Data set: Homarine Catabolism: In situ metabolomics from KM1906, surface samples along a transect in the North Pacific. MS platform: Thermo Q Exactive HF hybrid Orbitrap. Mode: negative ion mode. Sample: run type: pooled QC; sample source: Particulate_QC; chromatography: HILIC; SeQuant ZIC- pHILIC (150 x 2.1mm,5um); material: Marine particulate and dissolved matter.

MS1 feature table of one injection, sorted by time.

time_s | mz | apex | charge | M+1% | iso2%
5 | 88.003 | 2.2e5 | - | - | -
5 | 92.024 | 2.9e5 | - | - | -
5 | 163.062 | 2.8e5 | - | - | -
5 | 148.051 | 2.8e5 | - | - | -
5 | 115.003 | 2.8e5 | - | - | -
5 | 82.029 | 2.6e5 | - | - | -
5 | 136.051 | 2.6e5 | - | - | -
5 | 81.045 | 2.5e5 | - | - | -
5 | 105.045 | 2.4e5 | - | - | -
5 | 134.035 | 2.3e5 | - | - | -
5 | 122.035 | 2.3e5 | - | - | -
5 | 65.997 | 2.0e5 | - | - | -
5 | 171.067 | 2.0e5 | - | - | -
5 | 63.991 | 1.9e5 | - | - | -
5 | 150.066 | 1.9e5 | - | - | -
5 | 131.035 | 1.8e5 | - | - | -
5 | 110.035 | 1.8e5 | - | - | -
5 | 157.051 | 1.7e5 | - | - | -
5 | 130.040 | 1.6e5 | - | - | -
6 | 145.051 | 3.9e5 | - | - | -
6 | 313.931 | 3.0e5 | - | - | -
6 | 298.914 | 1.1e5 | - | - | -
7 | 72.008 | 9.7e4 | - | - | -
8 | 254.013 | 1.4e5 | - | - | -
8 | 69.008 | 9.5e4 | - | - | -
9 | 211.278 | 2.2e5 | - | - | -
10 | 117.018 | 2.4e5 | - | - | -
10 | 117.091 | 2.3e5 | - | - | -
10 | 212.236 | 1.8e5 | - | - | -
10 | 148.112 | 1.6e5 | - | - | -
11 | 212.018 | 2.3e5 | - | - | -
12 | 63.961 | 9.6e4 | - | - | -
13 | 109.040 | 3.9e5 | - | - | -
13 | 118.917 | 1.9e5 | - | - | -
13 | 206.163 | 1.0e5 | - | - | -
13 | 238.127 | 9.8e4 | - | - | -
13 | 212.240 | 9.4e4 | - | - | -
13 | 112.984 | 5.7e4 | - | - | -
14 | 61.017 | 1.0e5 | - | - | -
15 | 211.912 | 2.2e5 | - | - | -
15 | 114.019 | 9.4e4 | - | - | -
15 | 283.638 | 8.5e4 | - | - | -
16 | 227.128 | 1.5e5 | - | - | -
16 | 128.034 | 7.5e4 | - | - | -
17 | 63.999 | 9.8e4 | - | - | -
17 | 134.894 | 6.0e4 | - | - | -
17 | 103.039 | 5.7e4 | - | - | -
18 | 350.860 | 1.4e5 | - | - | -
19 | 135.970 | 1.7e5 | - | - | -
19 | 99.019 | 9.0e4 | - | - | -
19 | 474.285 | 8.8e4 | - | - | -
19 | 80.916 | 7.2e4 | - | - | -
20 | 91.029 | 4.1e5 | - | - | -
20 | 132.056 | 3.4e5 | - | - | -
20 | 120.056 | 2.1e5 | - | - | -
20 | 123.055 | 1.9e5 | - | - | -
20 | 118.040 | 1.2e5 | - | - | -
20 | 80.011 | 8.7e4 | - | - | -
20 | 72.008 | 8.3e4 | - | - | -
21 | 82.029 | 3.0e5 | - | - | -
21 | 65.997 | 2.3e5 | - | - | -
21 | 136.051 | 2.0e5 | - | - | -
21 | 111.055 | 1.7e5 | - | - | -
21 | 171.067 | 1.6e5 | - | - | -
21 | 111.019 | 1.2e5 | - | - | -
21 | 157.051 | 1.1e5 | - | - | -
21 | 173.082 | 8.4e4 | - | - | -
21 | 121.040 | 8.1e4 | - | - | -
21 | 88.003 | 7.0e4 | - | - | -
22 | 88.987 | 8.2e4 | - | - | -
22 | 196.903 | 7.1e4 | - | - | -
23 | 61.001 | 2.4e5 | - | - | -
23 | 138.066 | 1.0e5 | - | - | -
23 | 337.331 | 8.7e4 | - | - | -
23 | 118.926 | 5.7e4 | - | - | -
23 | 339.903 | 5.5e4 | - | - | -
24 | 276.932 | 8.5e4 | - | - | -
25 | 227.121 | 1.1e5 | - | - | -
25 | 283.630 | 6.0e4 | - | - | -
25 | 274.880 | 6.0e4 | - | - | -
28 | 298.914 | 1.0e5 | - | - | -
28 | 210.932 | 7.4e4 | - | - | -
30 | 75.008 | 3.9e5 | - | - | -
30 | 138.943 | 7.5e4 | - | - | -
30 | 63.999 | 1.1e5 | - | - | -
31 | 116.933 | 1.2e5 | - | - | -
33 | 146.024 | 8.7e4 | - | - | -
33 | 215.082 | 6.6e4 | - | - | -
35 | 196.903 | 6.3e4 | - | - | -
35 | 99.044 | 5.4e4 | - | - | -
36 | 227.112 | 8.0e4 | - | - | -
37 | 235.121 | 2.6e5 | - | - | -
37 | 326.188 | 8.4e4 | - | - | -
37 | 158.126 | 7.5e4 | - | - | -
37 | 155.946 | 6.2e4 | - | - | -
38 | 297.153 | 1.2e5 | - | - | -
38 | 192.911 | 8.7e4 | - | - | -
39 | 151.039 | 9.3e4 | - | - | -
39 | 269.249 | 7.3e4 | - | - | -
41 | 103.039 | 6.2e4 | - | - | -
